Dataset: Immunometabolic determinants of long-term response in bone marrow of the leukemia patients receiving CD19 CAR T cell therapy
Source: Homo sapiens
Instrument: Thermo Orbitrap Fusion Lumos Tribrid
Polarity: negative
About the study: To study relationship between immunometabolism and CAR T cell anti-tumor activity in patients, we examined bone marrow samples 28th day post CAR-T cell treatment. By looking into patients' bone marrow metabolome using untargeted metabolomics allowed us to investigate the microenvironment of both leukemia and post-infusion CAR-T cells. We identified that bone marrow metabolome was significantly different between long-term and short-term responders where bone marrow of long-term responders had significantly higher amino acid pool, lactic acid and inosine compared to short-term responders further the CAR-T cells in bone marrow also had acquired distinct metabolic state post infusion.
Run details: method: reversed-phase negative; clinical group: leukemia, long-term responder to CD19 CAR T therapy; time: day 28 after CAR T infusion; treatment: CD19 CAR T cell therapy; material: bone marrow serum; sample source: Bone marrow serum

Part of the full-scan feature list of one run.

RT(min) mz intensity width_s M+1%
0.04 416.7970 1.9e6 5 16
0.05 344.8666 2.1e6 12 12
0.05 123.9465 1.3e6 8 -
0.08 326.8302 1.3e6 7 11
0.10 453.7867 1.6e6 9 14
0.11 307.8561 3.7e6 18 -
0.34 116.9285 1.1e7 47 -
0.34 235.9261 1.0e7 47 4
0.34 207.9312 3.0e6 46 3
0.34 145.9309 2.6e6 46 -
0.34 225.8974 1.6e6 42 -
0.39 352.8537 2.1e6 40 -
0.40 239.9030 1.3e6 46 -
0.48 117.9286 1.4e6 47 9
0.65 198.9364 7.0e6 51 -
0.65 115.9208 1.4e6 36 5
0.84 158.9786 1.0e7 4 12
0.84 275.9059 2.0e6 6 16
0.85 272.9589 5.1e6 5 28
0.85 174.9561 4.4e6 7 3
0.85 288.9365 2.2e6 5 15
0.85 130.9836 1.7e6 6 3
0.89 226.9660 4.1e6 3 13
0.89 294.9535 3.2e6 3 16
0.89 334.9114 1.3e6 3 -
0.89 371.9009 1.2e6 3 -
0.89 378.9180 1.2e6 3 -
0.90 362.9409 6.9e6 5 18
0.90 566.9033 3.4e6 4 22
0.90 498.9160 2.9e6 5 23
0.90 634.8915 2.8e6 4 23
0.90 430.9287 2.7e6 5 18
0.90 702.8787 2.4e6 4 24
0.90 770.8661 1.6e6 5 34
0.90 582.8805 1.4e6 5 -
0.90 514.8931 1.2e6 5 -
0.91 781.8637 1.4e6 5 26
0.91 747.8696 1.2e6 4 36
0.98 861.3494 5.2e6 5 111
0.98 1132.7974 5.1e6 5 20
0.98 1004.8097 3.9e6 5 25
0.98 1200.7850 2.7e6 5 34
0.98 903.3301 2.0e6 5 82
0.98 1099.3055 1.5e6 5 22
0.98 1133.2996 1.3e6 4 78
0.99 588.8981 1.1e8 6 11
0.99 520.9102 1.1e8 6 10
0.99 452.9231 9.7e7 6 8
0.99 656.8858 8.0e7 6 11
0.99 724.8731 7.3e7 5 12
0.99 792.8605 5.5e7 6 14
0.99 860.8476 3.7e7 5 16
0.99 758.8669 2.5e7 5 13
0.99 928.8353 2.2e7 5 16
0.99 690.8796 2.0e7 5 11
0.99 826.8545 1.9e7 5 19
0.99 604.8723 1.6e7 5 11
0.99 894.8417 1.4e7 5 13
0.99 996.8229 1.3e7 5 18
0.99 672.8599 1.3e7 5 11
0.99 740.8472 1.2e7 6 14
0.99 766.8541 1.1e7 4 21
0.99 808.8345 1.0e7 6 19
0.99 800.8477 1.0e7 5 21
0.99 834.8417 1.0e7 5 21
0.99 732.8603 9.9e6 5 17
0.99 1064.8105 9.5e6 5 17
0.99 962.8291 9.2e6 5 19
0.99 868.8348 8.2e6 5 27
0.99 698.8670 7.6e6 5 19
0.99 876.8217 7.1e6 5 19
0.99 902.8288 7.1e6 5 24
0.99 827.3563 6.8e6 5 54
0.99 759.3686 6.8e6 5 48
0.99 725.3751 6.8e6 5 130
0.99 1030.8164 6.7e6 5 19
0.99 793.3624 6.4e6 5 123
0.99 936.8226 5.8e6 5 -
0.99 970.8162 5.4e6 5 20
0.99 691.3812 5.3e6 5 42
0.99 622.8922 4.9e6 5 -
0.99 895.3433 4.6e6 5 13
0.99 944.8091 4.6e6 5 25
0.99 1098.8037 4.5e6 4 19
0.99 664.8730 4.2e6 5 -
0.99 929.3371 3.4e6 5 105
0.99 1012.7969 3.4e6 5 30
0.99 767.3557 3.3e6 5 68
0.99 657.3877 3.3e6 5 -
0.99 1072.7971 3.3e6 5 24
0.99 963.3308 3.3e6 5 15
0.99 1038.8039 3.2e6 5 30
0.99 801.3494 2.8e6 5 76
0.99 869.3366 2.7e6 4 81
0.99 835.3434 2.7e6 5 79
0.99 997.3246 2.6e6 4 90
0.99 733.3620 2.6e6 5 66
0.99 1166.7906 2.3e6 4 -
0.99 1140.7842 2.3e6 3 20
0.99 1106.7912 2.2e6 5 -
0.99 699.3684 2.2e6 4 63
0.99 1065.3118 2.0e6 4 78
0.99 774.8408 1.9e6 4 21
0.99 910.8156 1.9e6 3 -
0.99 1080.7840 1.9e6 5 24
0.99 1268.7719 1.9e6 3 -
0.99 1031.3183 1.8e6 4 71
0.99 937.3242 1.8e6 5 -
0.99 842.8284 1.8e6 4 -
0.99 1174.7779 1.7e6 4 -
0.99 630.8810 1.7e6 5 -
0.99 1234.7773 1.6e6 4 -
0.99 1092.7972 1.5e6 3 -
0.99 1148.7714 1.5e6 3 28
0.99 1019.4858 1.3e6 3 -
0.99 1073.2989 1.3e6 4 -
0.99 1208.7716 1.3e6 3 37
0.99 178.2957 1.3e6 4 -
0.99 1005.3117 1.3e6 4 77
0.99 1087.4729 1.2e6 3 -
1.00 316.9480 7.3e7 6 5
1.00 384.9352 7.1e7 6 8
1.00 112.9856 6.9e7 7 2
1.00 248.9604 6.3e7 6 5
1.00 536.8843 1.4e7 5 7
1.00 180.9731 1.2e7 6 -
1.00 468.8970 9.7e6 5 10
1.00 400.9095 4.0e6 5 -
1.00 332.9220 2.2e6 6 -
1.01 578.8689 2.3e7 2 -
1.01 646.8570 1.9e7 2 -
1.01 714.8443 1.7e7 2 -
1.01 782.8314 1.2e7 2 -
1.01 580.8665 7.5e6 2 -
1.01 787.8461 6.7e6 2 -
1.01 719.8590 6.3e6 2 -
1.01 821.8399 5.7e6 2 -
1.01 753.8524 5.7e6 2 -
1.01 685.8651 5.6e6 2 -
1.01 716.8422 5.3e6 3 -
1.01 651.8716 4.5e6 2 -
1.01 855.8333 4.3e6 2 -
1.01 784.8294 4.0e6 3 -
1.01 756.8228 2.5e6 3 -
1.01 824.8115 2.3e6 2 -
1.01 688.8351 1.7e6 3 -
1.01 732.8171 1.6e6 2 -
1.02 306.9192 2.4e7 3 -
1.02 510.8813 2.4e7 2 -
1.02 442.8943 2.3e7 2 -
1.02 374.9064 2.1e7 2 -
1.02 238.9317 2.0e7 2 -
1.02 102.9568 1.3e7 3 -
1.02 364.8775 8.7e6 2 -
1.02 512.8787 7.4e6 2 -
1.02 104.9539 5.0e6 3 -
1.02 170.9443 2.0e6 3 -
1.03 278.8295 4.8e6 2 -
1.03 276.8325 3.8e6 2 -
1.03 610.7330 2.6e6 2 -
1.03 280.8266 2.2e6 2 -
1.03 154.0622 1.5e6 2 -
1.03 268.8010 2.2e7 2 -
1.03 266.8040 1.5e7 2 -
1.03 270.7980 1.4e7 2 -
1.03 502.6328 8.0e6 2 -
1.03 326.7598 6.8e6 2 -
1.03 500.6357 6.4e6 2 -
1.03 444.6743 6.3e6 2 -
1.03 504.6298 6.2e6 2 -
1.03 210.8425 5.5e6 3 -
1.03 442.6773 5.4e6 2 -
1.03 328.7569 5.4e6 2 -
1.03 272.7951 4.5e6 2 -
1.03 386.7154 4.5e6 2 -
1.03 384.7183 4.3e6 2 -
1.03 208.8454 3.9e6 3 -
1.03 564.5854 3.8e6 2 -
1.03 205.0175 1.5e6 2 -
1.03 378.8935 1.4e6 2 -
1.03 670.6862 1.2e6 2 -
1.04 145.0620 1.8e7 2 -
1.04 134.8950 1.3e7 13 -
1.04 124.0075 6.6e6 3 -
1.04 203.0205 4.8e6 2 -
1.04 136.8920 4.2e6 13 -
1.04 152.8839 3.7e6 5 -
1.04 181.9662 2.8e6 2 -
1.04 212.8396 2.6e6 3 -
1.04 260.9792 2.6e6 2 -
1.04 135.8949 1.5e6 3 -
1.04 127.0514 1.4e6 2 -
1.05 146.0461 1.4e7 3 5
1.05 225.9867 4.2e6 3 7
1.05 204.0046 4.2e6 3 5
1.05 283.9453 1.9e6 3 -
1.05 128.0354 1.7e6 3 -
1.05 168.0280 1.4e6 2 -
1.06 205.8400 7.0e6 18 -
1.06 207.8370 6.6e6 18 2
